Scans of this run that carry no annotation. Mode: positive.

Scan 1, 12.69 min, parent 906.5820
906.5803:999
864.5662:31
804.5825:12
883.8109:11
568.5469:10
198.1608:7
821.4613:6
430.2973:6
233.1766:5
897.7339:5
898.9909:5

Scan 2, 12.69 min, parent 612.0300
371.1227:999
311.0474:827
101.0593:758
498.3251:534
445.7797:465
530.4272:465
439.3474:448
335.2255:431
90.0597:413
275.2268:413
490.4690:413
64.9781:396
210.1032:396
355.0727:396

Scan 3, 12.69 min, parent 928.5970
928.5899:999
393.2998:23
884.3420:23
552.0059:21
636.0668:20
692.9831:14
855.3470:14
906.7190:14
424.7922:13
658.3928:13
689.9391:13
757.0148:12
841.0247:12
635.7369:11

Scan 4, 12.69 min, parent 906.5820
906.5804:999
692.5438:10
864.5302:9
775.0659:7
283.0463:6

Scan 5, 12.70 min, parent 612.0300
420.1302:999
577.3914:616
123.9504:534
373.2705:506
149.1387:397
401.2978:383
565.8239:342
137.0977:328
262.1771:328
303.1122:328
381.2086:328
564.4956:328
371.2207:301
101.0547:287

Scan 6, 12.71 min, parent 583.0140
309.3084:999
152.1036:990
252.1927:810
153.1148:685
326.2383:600
253.2036:587
327.2247:552
483.3354:495
253.1890:466
351.9232:419
565.4617:409
398.0430:323
431.3035:314
117.0682:257

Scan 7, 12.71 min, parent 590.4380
299.2146:999
157.1234:884
579.0005:691
534.0748:672
101.0604:653
433.3480:615
475.3077:615
237.1565:576
523.3521:557
191.0307:500
165.0966:480
461.3288:480
368.0449:461
585.5018:461

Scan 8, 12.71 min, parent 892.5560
892.5441:999
863.0466:85
753.4932:69
762.5849:52
697.8339:43
852.9030:36
878.4688:36
632.1523:34
598.3853:31
251.1752:28
815.9677:28
863.5734:28
707.4826:27
876.3480:27

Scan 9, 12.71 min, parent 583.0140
252.1949:999
152.1115:832
270.2085:637
555.3514:598
549.4393:500
152.1019:468
253.1922:465
524.3796:461
565.4865:433
257.1987:402
543.3370:392
315.2852:294
521.4340:284
219.0968:274

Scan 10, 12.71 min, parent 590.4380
590.4336:999
568.6849:311
101.0583:220
568.0311:208
400.2765:176
548.0178:156
159.1083:128
273.1829:120
111.1176:116
419.1628:112
578.7021:112
149.0270:104
201.1428:100
276.1412:100

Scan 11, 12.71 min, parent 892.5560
892.5508:999
463.3279:83
243.1517:72
808.4433:57
600.9310:52
648.3558:51
864.5221:47
257.1650:42
724.2045:42
668.5471:41
313.0210:40
810.8640:40
841.5491:38
710.9639:35

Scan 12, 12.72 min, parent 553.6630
412.4709:999
482.3881:562
382.0078:448
412.1586:354
491.3098:344
379.0236:312
379.9489:291
518.4053:291
89.0536:281
151.1461:271
495.2374:271
397.3738:260
501.2545:250
514.3608:250

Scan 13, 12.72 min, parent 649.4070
175.1353:999
115.0847:734
253.0219:486
325.1677:460
437.4668:460
615.3959:354
292.2316:301
624.9069:292
568.0193:256
403.1987:221
568.7537:221
598.3807:221
621.7448:221
245.1645:212

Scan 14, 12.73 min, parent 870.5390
870.5327:999
840.5516:29
741.6281:27
662.4783:25
593.8320:24
610.3870:23
284.2155:22
461.2884:22
582.2234:22
841.5037:22
854.9756:22
293.7077:21
614.2697:21
750.5565:21

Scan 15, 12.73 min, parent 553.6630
427.0088:999
435.9491:823
316.1488:701
536.1940:578
71.0865:543
408.4103:543
423.1369:543
535.5027:543
80.0497:473
408.2378:473
507.2678:473
239.9746:438
281.3524:438
412.3176:438

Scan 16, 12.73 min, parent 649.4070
528.3181:999
553.6913:762
115.0721:577
568.3627:577
631.8862:566
233.1820:443
117.0928:381
409.2933:340
626.3852:340
451.0099:319
583.3674:278
315.2017:268
565.4086:268
601.3768:247

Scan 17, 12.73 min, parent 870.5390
870.5364:999
115.0799:86
686.0081:64
840.5452:62
583.3362:36
323.1281:27
753.5785:26
765.5064:25
688.9185:23
232.1918:23
800.3104:23
173.1618:22
177.1094:21
404.7545:21

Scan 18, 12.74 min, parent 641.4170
641.4326:999
640.9457:14
640.9232:13
641.0795:5

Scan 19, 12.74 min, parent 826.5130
826.5165:999
657.3765:15
387.3666:14
341.3418:13
797.4894:12
797.5150:11
535.4727:10
221.1374:9
385.3588:7
183.2088:7
798.0090:7
803.4574:7
300.6984:6
797.9791:6

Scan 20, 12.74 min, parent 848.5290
848.5309:999
818.5291:27
634.5768:23
819.0547:18
549.5154:17
764.4326:13
180.1057:13
177.1152:12
233.1709:11
247.0823:10
111.1223:10
436.9880:10
379.1656:9
819.5389:9

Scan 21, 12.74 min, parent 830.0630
830.0700:999
796.5146:582
797.0184:521
797.5137:154
642.3670:101
336.2569:81
333.2020:78
808.0233:72
254.1482:69
228.0535:62
399.7286:58
802.5677:56
232.1333:54
210.1203:52

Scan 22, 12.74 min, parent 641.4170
641.4322:999
640.9255:17
640.9488:10

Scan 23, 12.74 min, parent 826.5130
826.5123:999
669.4475:23
797.5069:17
739.0151:17
797.0326:16
739.4220:13
650.9006:12
798.0146:11
603.6902:10
622.0353:10
186.1275:10
791.5118:9
797.0591:9
796.9951:9

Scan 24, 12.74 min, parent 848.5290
848.5295:999
818.5330:38
568.0275:33
133.0918:32
820.0126:30
640.1829:25
274.1814:14
822.5461:14
349.2639:13
538.9885:13
816.5591:13
221.1275:12
583.4711:12
696.4673:12

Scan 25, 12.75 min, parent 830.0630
830.0650:999
797.0151:957
796.5048:822
796.5333:753
797.5182:332
589.8109:161
276.1596:118
775.5081:115
289.1365:110
733.6096:100
133.0910:95
341.3490:90
694.7964:85
177.1324:83

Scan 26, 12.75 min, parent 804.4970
804.5023:999
414.2703:35
413.2717:32
775.0016:20
580.2322:14
413.2531:11
133.0855:9
775.5096:8
774.4832:7
415.2765:7
414.2919:7
797.0552:7
503.1772:6
775.0621:6

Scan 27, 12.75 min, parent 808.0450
775.0018:999
808.0521:654
775.5023:482
774.4995:420
779.1443:181
133.0855:109
232.1264:109
318.0212:99
791.7459:97
415.2898:90
776.0284:87
336.7537:82
501.3215:82
732.9821:82

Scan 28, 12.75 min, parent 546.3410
524.3187:999
523.9984:330
261.1119:282
381.2289:282
535.4478:250
489.3494:242
264.9745:226
473.4235:217
485.2657:209
489.3345:209
524.6608:209
378.2106:201
430.0665:201
501.3145:201

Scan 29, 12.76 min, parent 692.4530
414.2720:999
264.2474:693
419.3692:653
379.1965:413
605.3246:400
303.0605:387
624.7355:387
456.3454:320
515.8084:320
447.2078:293
648.0343:293
117.0911:280
184.0705:280
341.3344:280

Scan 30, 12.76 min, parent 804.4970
804.4988:999
414.2690:112
413.2604:73
413.2792:64
775.4988:23
774.9979:13
775.0238:11
774.5096:11
415.2677:11
244.1366:8
781.8521:8
683.8351:7
117.0917:7
746.3675:6

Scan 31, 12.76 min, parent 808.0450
774.5021:999
774.9991:865
775.5021:515
808.0392:457
231.1147:274
776.0024:255
117.1006:220
775.5335:113
287.1476:105
420.2879:94
775.1467:94
754.6898:89
700.5983:86
378.1382:78

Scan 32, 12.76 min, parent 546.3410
524.6816:999
523.9958:975
524.3372:545
505.2799:314
524.3160:308
157.1215:277
187.0971:272
469.3593:272
524.0123:272
377.2533:256
464.1398:256
504.4525:248
291.2155:239
502.3550:215

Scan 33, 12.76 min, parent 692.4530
347.2223:999
301.0836:841
414.2682:647
192.9957:579
551.4957:568
559.5979:511
500.8838:454
280.2637:443
589.1346:420
405.2104:363
263.2338:352
189.1237:341
572.4735:341
341.3419:318

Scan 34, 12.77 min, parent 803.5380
413.2668:999
414.2699:176

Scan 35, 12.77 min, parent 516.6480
460.1718:999
307.1185:512
503.8529:384
315.1588:333
377.2124:333
508.5571:333
498.4413:307
457.3233:282
465.2682:282
475.2951:269
477.3102:269
501.3377:269
487.3446:256
285.1031:230

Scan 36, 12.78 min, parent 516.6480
363.1693:999
115.0785:904
429.3203:698
388.4024:523
457.4127:444
499.3790:428
420.2367:365
89.0613:333
127.0765:333
113.0568:317
179.1837:285
257.1877:285
315.1922:285
428.2899:285

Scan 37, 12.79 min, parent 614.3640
569.2429:999
301.0062:349
344.9939:319
457.1196:292
195.0023:275
459.1172:274
149.0238:258
571.2619:242
194.9912:235
291.0876:209
571.2343:191
570.2400:151
189.0654:119
335.2216:118

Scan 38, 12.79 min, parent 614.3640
569.2480:999
570.2583:631
344.9983:394
569.2278:387
293.0935:274
457.1234:240
301.0025:232
263.0671:205
571.2492:197
302.9992:180
291.0865:160
176.9938:148
375.1860:138
89.0603:125

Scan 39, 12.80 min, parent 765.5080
765.5156:999
731.4836:62
708.4651:59
393.2922:27
730.9822:22
744.4991:18
731.9794:17
730.4799:15
510.4275:13
409.2914:13
730.5026:13
708.4373:12
682.9564:11
725.4265:11

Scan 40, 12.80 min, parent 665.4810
353.2421:999
117.0918:800
415.5052:673
133.0860:427
227.1154:427
521.4757:384
255.2356:374
465.3387:334
179.1286:320
629.3560:299
224.8751:288
381.1682:278
295.1502:267
376.1549:267

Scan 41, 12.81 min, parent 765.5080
765.5107:999
708.4633:90
708.9709:60
731.4783:55
731.9758:46
100.1134:24
480.3074:21
664.2866:21
709.4659:20
418.2684:19
737.4521:19
732.0048:16
117.0900:15
157.1197:15

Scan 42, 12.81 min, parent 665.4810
133.0888:999
175.1403:890
89.0607:585
124.0812:573
407.3027:573

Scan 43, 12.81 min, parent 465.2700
210.9685:999
357.1639:506
425.2905:480
393.3623:468
431.4076:417
269.0405:405
306.1369:354
425.2659:354
120.9840:341
394.3022:329
248.1548:303
343.2011:303
83.0874:291
237.1659:291

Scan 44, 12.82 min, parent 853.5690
853.5639:999
686.9579:112
708.9793:52
708.9578:28
708.4115:20
708.4503:18
694.9300:18
695.4438:18
730.9589:18
233.1691:17
664.4359:17
747.7341:17
809.3311:17
794.8690:16

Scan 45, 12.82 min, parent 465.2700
133.0922:999
161.0234:509
425.2819:469
465.2635:460
424.2186:370
165.0560:330
352.6964:330
247.1141:300
87.0432:280
203.0299:250
425.2428:240
315.1172:230
127.0327:220
139.0496:220

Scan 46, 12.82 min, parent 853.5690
853.5670:999
708.4826:84
686.4502:35
617.8867:23
664.9656:22
81.0321:20
687.4485:19
359.1902:16
482.1704:16
789.5952:16
445.2686:15
783.7842:15
816.8716:15
709.9636:14

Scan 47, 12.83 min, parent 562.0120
127.1156:999
543.6809:529
245.1176:468
81.0378:423
215.0132:393
475.3690:393
157.0260:363
219.0683:363
190.1161:332
323.9119:332
551.9187:317
175.1301:302
397.3117:302
462.3377:302

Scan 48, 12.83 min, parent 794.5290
664.9307:999
642.4190:684
664.4232:629
708.9856:621
643.4471:477
611.3342:468
678.4038:459
488.7084:450
672.4540:450
568.3776:396
620.4075:369
686.4355:369
686.9467:369
664.4473:351

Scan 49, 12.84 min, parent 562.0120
317.2311:999
310.9813:741
535.6332:628
521.2892:596
523.3145:516
361.1566:467
361.3326:451
521.3480:419
545.4932:419
106.0495:403
365.9910:387
379.9938:354
501.3623:338
109.0979:322

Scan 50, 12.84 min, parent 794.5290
794.5306:999
664.4405:120
664.9330:115
686.9612:57
620.4022:45
642.4269:43
723.3962:42
665.4426:34
722.6121:31
381.2882:28
674.0941:25
328.2439:22
126.0695:19
672.9174:19

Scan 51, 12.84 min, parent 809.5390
809.5359:999
664.9268:57
270.0229:24
642.4104:23
620.4043:23
664.4600:22
686.9611:18
727.9630:17
650.4156:16
509.4657:16
510.1541:16
693.9195:16
754.8482:15
788.1663:15

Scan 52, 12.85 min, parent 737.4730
737.4807:999
620.4130:206
664.9729:161
620.7963:101
665.4362:65
708.9564:61
354.3307:49
720.7150:49
650.4320:47
416.9048:46
435.2375:44
375.1134:41
673.2012:41
719.4357:41

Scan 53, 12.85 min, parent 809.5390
809.5391:999
621.9384:40
620.8959:34
643.4246:30
724.8979:22
805.4205:21
620.4192:20
642.9125:20
642.4130:19
621.4332:18
742.8618:18
642.9308:17
649.8972:16
664.4277:15

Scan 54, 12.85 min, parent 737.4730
737.4803:999
620.4101:398
664.9717:145
620.8956:96
664.9377:88
642.9175:72
336.3189:65
472.0162:65
724.6121:59
731.5167:55
454.3567:51
172.1424:49
419.2387:49
651.5175:49

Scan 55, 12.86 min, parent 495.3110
378.3953:999
454.5062:728
283.1796:629
375.1397:357
411.2924:333
253.0764:308
149.0243:296
415.3228:296
267.0868:271
106.0877:259
413.3168:259
425.3411:259
80.9538:247
274.0799:234

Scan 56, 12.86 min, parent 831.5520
831.5504:999
355.0664:172
503.1134:71
221.0837:70
628.9186:48
100.1131:36
295.1172:31
175.1371:30
718.3642:27
673.4146:26
643.4347:25
606.8763:24
266.9990:24
281.0538:23

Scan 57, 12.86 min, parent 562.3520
133.0849:999
414.0587:977
281.1363:772
145.0990:659
307.2012:568
480.2416:545
177.1156:522
165.9348:500
277.1108:500
327.1154:477
394.3341:477
419.0204:454
521.2913:454
551.1612:454

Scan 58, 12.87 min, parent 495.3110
185.1412:999
297.1579:746
338.3407:555
204.1478:539
451.2353:428
222.1729:412
211.0766:396
149.0743:381
283.1772:381
422.2809:381
478.2770:381
485.9093:381
299.2012:333
379.2455:333

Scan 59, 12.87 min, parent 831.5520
831.5596:999
355.0654:191
355.0798:98
577.1314:44
281.0614:41
295.0901:41
281.0485:38
221.0809:37
620.4050:35
268.0098:35
679.4415:25
693.8295:25
673.3398:25
341.0322:24

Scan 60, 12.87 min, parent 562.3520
562.3555:999
546.3892:160
133.0888:145
89.0616:105
543.8588:87
155.1050:85
281.0750:76
151.1520:64
237.0871:60
89.0361:57
102.0664:53
479.2013:53
55.0539:48
109.1047:48

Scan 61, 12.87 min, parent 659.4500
117.0903:999
178.1146:464
621.4337:285
175.1261:254
215.1419:250
186.1267:237
149.1193:214
554.8788:206
445.2862:202
175.1380:193
177.1134:193
186.1199:188
621.4077:184
598.3872:180

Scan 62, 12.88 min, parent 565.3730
144.0778:999
144.0883:363
89.0639:330
557.4461:330
221.1397:236
441.8007:222
268.0084:218
133.0900:207
133.0964:202
166.0935:172
85.1051:150
281.2172:147
377.2154:132
442.3271:129

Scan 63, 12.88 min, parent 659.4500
659.4492:999
117.0972:484
389.2491:385
505.3453:371
177.1245:318
186.1264:307
576.3813:307
576.8616:248
233.1792:235
175.1328:204
233.1714:204
255.1528:188
118.0964:151
313.0728:145

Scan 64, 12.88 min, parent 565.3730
177.1114:999
133.0897:961
144.0778:917
442.7955:677
465.2718:461
377.2108:398
166.0912:373
455.3410:341
525.2974:335
558.4102:335
221.1499:285
333.1833:272
529.3909:266
89.0581:240

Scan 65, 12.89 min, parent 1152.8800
1085.7551:999
1086.7759:475
767.0522:330
341.3465:255
555.3753:240
1107.7555:215
133.0879:210
576.3759:190
342.3433:165
599.3946:140
620.4002:140
249.1649:125
1098.7584:125
117.0877:120

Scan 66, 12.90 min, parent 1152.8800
1085.7582:999
133.0915:327
598.4156:261
626.7342:211
1086.7859:173
1107.7877:162
341.2496:134
1117.5955:134
1145.6881:120
473.4065:106
692.4594:106
1051.9141:106
1131.0083:106
728.7961:99

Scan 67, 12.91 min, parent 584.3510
554.3711:999
554.8705:900
554.9016:442
562.3510:387
555.3763:293
177.1146:229
555.3929:223
570.7604:164
157.1198:130
371.2346:126
133.0840:111
146.0952:97
517.7076:94
335.2506:91

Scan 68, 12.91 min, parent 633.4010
576.3760:999
596.6152:554
555.4016:488
363.1172:382
576.8784:331
614.7476:271
301.1207:239
554.3592:239
303.1929:223
363.1278:217
593.9357:212
514.7549:195
622.2890:195
540.7317:179

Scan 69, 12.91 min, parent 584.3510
554.3700:999
554.8649:704
584.3580:567
555.3715:310
133.0828:268
555.3871:260
221.1422:126
89.0555:113
85.1063:94
171.1392:88
133.0923:82
275.2124:80
327.0605:78
555.4219:69

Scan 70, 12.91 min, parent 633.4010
576.3840:999
554.3620:695
562.3522:569
569.2771:556
576.8661:531
622.4016:442
532.3749:417
589.8657:379
299.1425:367
625.6082:367
206.9951:354
594.8542:354
285.9940:341
621.6368:341

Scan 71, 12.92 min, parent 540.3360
133.0871:999
511.3498:474
510.3385:348
89.0618:328
510.8436:253
89.0557:216
432.7881:199
177.1121:195
102.0681:187
327.2008:187
540.3425:187
155.1435:182
124.0821:166
85.1018:149

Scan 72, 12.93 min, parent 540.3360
510.8394:999
89.0646:621
249.2668:500
133.0871:495
510.3585:462
511.3294:449
511.3621:409
180.0534:348
327.2024:280
510.3297:280
433.4221:272
125.0966:250
85.1037:227
413.8148:220

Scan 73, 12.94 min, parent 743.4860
621.7137:999
510.8486:666
627.4365:551
675.9656:340
101.1008:282
708.9565:282
596.0644:246
715.4766:246
595.5621:239
702.0977:239
684.7778:232
698.4809:224
643.4266:217
133.0928:210

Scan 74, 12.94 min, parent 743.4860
615.5319:999
175.1339:886
576.2762:757
441.3118:661
723.4714:580
715.4775:516
593.7216:451
435.2180:435
710.0901:435
458.2990:419
454.9868:403
717.1080:371
727.0248:371
101.0588:338

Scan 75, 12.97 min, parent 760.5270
760.5291:999
686.4490:133
735.1154:60
296.2616:47
632.4774:44
302.1790:41
592.4910:32
703.3133:32
396.6543:31
148.9558:29
547.3335:29
609.8419:26
197.0877:26
186.1304:24

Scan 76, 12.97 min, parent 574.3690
439.2843:999
518.9742:885
303.1959:771
515.2687:771
429.0173:713
280.2269:685
336.2461:685
195.1723:628
293.1376:628
327.9878:628
421.2489:628
253.1146:600
300.9687:600
245.0745:571

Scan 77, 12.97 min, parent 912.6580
912.6621:999
904.4437:39
827.1912:36
864.6763:33
859.3502:16
678.3906:15
563.3563:15
803.9149:15
878.2626:15
547.2918:12
612.9966:12
802.4918:12
175.1212:12
336.7357:12

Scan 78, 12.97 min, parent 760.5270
760.5355:999
619.2859:89
731.5397:86
409.3248:70
649.4372:62
292.1961:57
667.3708:55
250.0675:52
662.8270:46
686.9532:46
584.1107:44
686.4635:43
231.2124:38
703.9209:38

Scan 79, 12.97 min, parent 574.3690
457.3415:999
419.0943:799
383.4569:733
73.0324:666
517.6680:622
441.3846:577
557.7086:577
277.1967:555
556.6707:555
171.1076:533
419.1964:533
557.2104:511
333.1286:489
273.1694:444

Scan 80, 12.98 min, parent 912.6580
912.6574:999
897.9938:36
675.7730:22
314.8210:21
543.3408:21
553.5574:21
598.8149:17
495.3618:17
588.3752:13
775.5784:13
865.6208:13
644.3869:12
703.1455:12
729.7821:12

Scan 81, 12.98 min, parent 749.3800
749.3871:999
675.9299:195
675.4256:183
676.4423:37
454.1186:35
453.1214:23
676.4171:22
453.1056:20
395.0428:17
297.2769:16
596.0369:16
305.0972:14
579.3781:14
186.1275:13

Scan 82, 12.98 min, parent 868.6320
868.6328:999
811.6271:29
387.2832:19
763.5198:19
795.5501:17
509.1790:15
824.5500:14
243.1648:14
373.2650:13
865.6185:13
245.1259:13
780.9988:13
786.9062:13
795.0278:13

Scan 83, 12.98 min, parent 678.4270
678.4363:999
117.0988:90
125.1292:77
483.9946:62
605.3734:62
166.1287:60
115.0752:59
668.5339:57
349.2566:51
469.7539:43
562.0392:42
176.1367:40
127.0460:39
548.2783:39

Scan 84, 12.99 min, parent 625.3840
326.1676:999
579.0836:821
423.2236:678
325.2111:625
468.4328:625
312.8855:589
175.1323:553
352.0405:553
399.0010:553
569.8962:553
466.1363:535
341.1895:482
590.4770:482
239.1433:464

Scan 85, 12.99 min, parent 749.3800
749.3895:999
675.4291:178
675.9356:134
453.1148:71
676.4234:46
745.4886:15
454.1393:15
101.0596:14
588.2722:13
333.1920:12
454.1125:11
676.9327:11
721.9822:11
652.4022:10

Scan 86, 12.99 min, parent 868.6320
868.6343:999
727.2656:59
572.3654:32
700.4935:31
829.2131:31
355.2475:28
656.3972:26
853.6740:25
197.0803:23
657.4991:23
723.4952:23
854.5111:23
373.2601:22
581.4353:22

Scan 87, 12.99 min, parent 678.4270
423.2156:999
175.1404:986
591.4274:697
109.1055:539
614.4211:487
502.0353:421
133.0883:394
640.0812:394
234.1719:315
450.2953:315
596.3886:315
537.5172:302
634.4825:289
641.5345:289

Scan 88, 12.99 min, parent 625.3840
562.4779:999
423.2178:942
585.1505:942
541.3884:913
563.3506:800
574.3217:714
141.0915:685
255.2385:685
289.1826:656
319.2126:656
400.7657:628
525.4517:600
277.7155:571
584.3497:571

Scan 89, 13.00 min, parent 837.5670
837.5722:999
777.5798:11
795.5287:10
598.5077:8
693.4442:8
209.0804:8
686.1561:7
357.0593:7
638.1758:6
482.1478:6
765.9402:6
779.5623:5
812.1487:5

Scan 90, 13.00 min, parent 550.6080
264.0796:999
245.2278:725
321.0273:661
415.2806:661
95.0841:628
462.4448:628
238.1715:564
339.2918:548
295.2823:532
481.7907:516
231.9550:467
89.0626:435
177.1709:435
282.2870:435

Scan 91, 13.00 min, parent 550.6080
95.0918:999
324.3330:585
112.1245:424
540.2313:396
271.2716:339
492.4182:330
535.1890:302
493.3259:292
245.2285:264
379.2481:245
109.1043:236
276.9937:236
241.0223:226
532.5141:226

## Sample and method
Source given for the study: cover crops
Preparation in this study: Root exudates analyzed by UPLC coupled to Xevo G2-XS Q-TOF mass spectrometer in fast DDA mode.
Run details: material: root exudate
Project: CoverCrop RootExudates LCMS/MS DDA
